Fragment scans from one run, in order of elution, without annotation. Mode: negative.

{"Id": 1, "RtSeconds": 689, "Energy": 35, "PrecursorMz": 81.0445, "mz": [64.0180,65.0133,81.0445], "intensity": [6,16,100]}

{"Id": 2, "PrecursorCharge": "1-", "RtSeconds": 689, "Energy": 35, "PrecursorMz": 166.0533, "mz": [74.9926,79.9561,80.9639,90.0086,94.9795,122.0318,124.0503,150.0082,154.9679,166.0536], "intensity": [1,44,4,1,1,4,1,1,5,100]}

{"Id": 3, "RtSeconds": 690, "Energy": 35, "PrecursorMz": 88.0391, "mz": [50.0454,64.0601,88.0392], "intensity": [3,3,100]}

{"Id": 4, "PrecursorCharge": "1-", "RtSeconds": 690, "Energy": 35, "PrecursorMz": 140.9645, "mz": [63.9612,74.9925], "intensity": [6,100]}

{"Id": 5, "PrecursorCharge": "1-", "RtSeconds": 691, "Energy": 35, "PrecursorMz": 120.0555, "mz": [61.9871,65.0132,79.0290,79.9559,105.0320,120.0555], "intensity": [12,3,6,3,3,100]}

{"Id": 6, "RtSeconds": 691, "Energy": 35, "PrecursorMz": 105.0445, "mz": [59.0126,59.9953,60.0551,63.9801,64.0180,64.0462,65.0133,75.0074,75.0118,101.9235,105.0446], "intensity": [2,3,2,3,31,3,7,4,3,3,100]}

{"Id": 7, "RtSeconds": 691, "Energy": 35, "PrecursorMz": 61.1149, "mz": [60.9918], "intensity": [100]}

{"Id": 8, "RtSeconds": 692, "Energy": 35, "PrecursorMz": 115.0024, "mz": [59.0126,71.0126,71.0489,73.0395,74.9926,115.0024], "intensity": [2,100,3,3,8,9]}

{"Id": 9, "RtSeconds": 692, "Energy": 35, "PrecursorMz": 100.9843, "mz": [56.9946,58.0286,74.9926,75.9824,76.0278], "intensity": [20,18,100,10,8]}

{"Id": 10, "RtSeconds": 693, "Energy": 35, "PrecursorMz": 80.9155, "mz": [64.0180,65.0133,80.9156], "intensity": [2,5,100]}

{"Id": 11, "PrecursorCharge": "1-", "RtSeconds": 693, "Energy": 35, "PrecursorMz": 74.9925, "mz": [74.9926], "intensity": [100]}

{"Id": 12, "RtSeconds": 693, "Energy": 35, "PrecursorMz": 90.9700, "mz": [50.0024,59.9661,64.0180,74.9896,83.9042,90.9701], "intensity": [4,1,1,12,1,100]}

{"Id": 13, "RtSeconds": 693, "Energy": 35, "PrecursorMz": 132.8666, "mz": [65.0132,74.9926,91.0288,93.0001,106.0398,132.8668], "intensity": [2,21,2,8,2,100]}

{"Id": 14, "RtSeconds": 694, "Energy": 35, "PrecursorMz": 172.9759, "mz": [74.9925,76.9687,90.9701,94.9793,132.9832,154.9464,155.9459,172.9759], "intensity": [12,3,2,2,24,100,2,19]}

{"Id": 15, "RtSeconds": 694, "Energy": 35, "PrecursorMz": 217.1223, "mz": [61.0016,74.9925,76.9901,94.0485,124.8899,132.9833,134.9811,150.9584,175.0618,176.9381,190.9465,210.2476], "intensity": [15,100,33,16,16,32,50,66,18,28,21,17]}

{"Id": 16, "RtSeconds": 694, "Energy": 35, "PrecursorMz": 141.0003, "mz": [63.9612,74.9926,75.9934,141.0006], "intensity": [6,100,2,4]}

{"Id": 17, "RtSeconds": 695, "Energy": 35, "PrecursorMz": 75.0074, "mz": [74.9926], "intensity": [100]}

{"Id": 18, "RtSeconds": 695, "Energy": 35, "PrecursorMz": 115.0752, "mz": [71.0126,71.0490,73.0397,74.9926,115.0753], "intensity": [100,5,3,10,25]}

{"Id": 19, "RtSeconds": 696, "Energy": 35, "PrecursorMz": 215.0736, "mz": [65.9570,66.9648,74.9926,93.0527,132.9832,142.9964,143.9998,144.0081,147.0999,148.9609,149.1155,174.9404,192.9513,215.0736], "intensity": [11,21,3,5,3,4,5,5,8,13,14,3,3,100]}

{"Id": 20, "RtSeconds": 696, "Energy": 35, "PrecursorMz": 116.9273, "mz": [57.0334,59.0126,71.0489,72.8945,72.9005,73.0282,90.0085,90.9703,99.0076,99.9246,116.9274], "intensity": [1,1,1,1,1,14,7,1,1,22,100]}

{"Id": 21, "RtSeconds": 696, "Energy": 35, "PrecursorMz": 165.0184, "mz": [75.0075,79.9561,82.0398,90.9700,121.0283,149.0086,153.9710,165.0188], "intensity": [3,6,11,13,100,16,3,14]}

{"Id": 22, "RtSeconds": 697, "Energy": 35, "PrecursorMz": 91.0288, "mz": [50.0024,59.9661,64.0324,74.9895,75.9609,91.0289], "intensity": [20,6,3,52,5,100]}

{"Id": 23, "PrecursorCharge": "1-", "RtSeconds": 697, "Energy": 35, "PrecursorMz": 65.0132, "mz": [50.9582,54.0301,65.0133], "intensity": [1,1,100]}

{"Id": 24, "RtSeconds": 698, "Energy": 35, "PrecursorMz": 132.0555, "mz": [64.0180,65.0132,67.0289,74.9925,77.0132,81.0446,91.0289,93.0000,105.0446,132.0557], "intensity": [6,15,73,37,6,18,100,10,32,81]}

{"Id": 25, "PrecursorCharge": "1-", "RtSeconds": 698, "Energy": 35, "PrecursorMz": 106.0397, "mz": [59.9953,64.0180,65.0133,79.0288,103.9190,106.0399], "intensity": [2,11,15,1,1,100]}

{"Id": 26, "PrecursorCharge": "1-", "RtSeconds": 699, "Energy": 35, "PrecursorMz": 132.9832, "mz": [65.0133,74.9925,91.0288,93.0001,106.0398,132.9832], "intensity": [1,8,1,3,1,100]}

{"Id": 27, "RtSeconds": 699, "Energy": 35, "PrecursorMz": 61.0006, "mz": [60.9919], "intensity": [100]}

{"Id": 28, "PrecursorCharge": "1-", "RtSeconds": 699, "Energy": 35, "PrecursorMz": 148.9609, "mz": [74.9925,75.9933,90.9321,106.0398,148.9608], "intensity": [58,2,2,3,100]}

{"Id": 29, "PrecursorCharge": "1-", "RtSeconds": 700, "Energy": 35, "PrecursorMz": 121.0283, "mz": [61.8953,61.9871,65.9973,93.0333,94.0285,94.0396,94.9917,121.0283], "intensity": [8,9,26,33,12,8,13,100]}

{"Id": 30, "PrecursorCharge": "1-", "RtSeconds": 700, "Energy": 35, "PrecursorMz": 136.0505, "mz": [64.0334,75.8718,75.9997,76.9901,77.9642,96.0320,107.9919,109.0394,136.0506], "intensity": [26,22,25,31,24,28,22,39,100]}

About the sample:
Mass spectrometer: Q Exactive
Study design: Stable-isotope probing of natural marine microbial communities from Puget Sound seawater spiked with 13C7,15N-labelled homarine. Particulate samples were collected over a time course (0 to 96 hours) to track homarine degradation products, with unamended seawater as control.
Method: HILIC negative mode DDA
Setting: Puget Sound seawater, 8 m depth, summer
Treatment: unamended control (no labelled homarine)
Time: 0 hours
Latitude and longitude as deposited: 48.15 N, 123.01 W
Material: marine particulate matter on filter
Project: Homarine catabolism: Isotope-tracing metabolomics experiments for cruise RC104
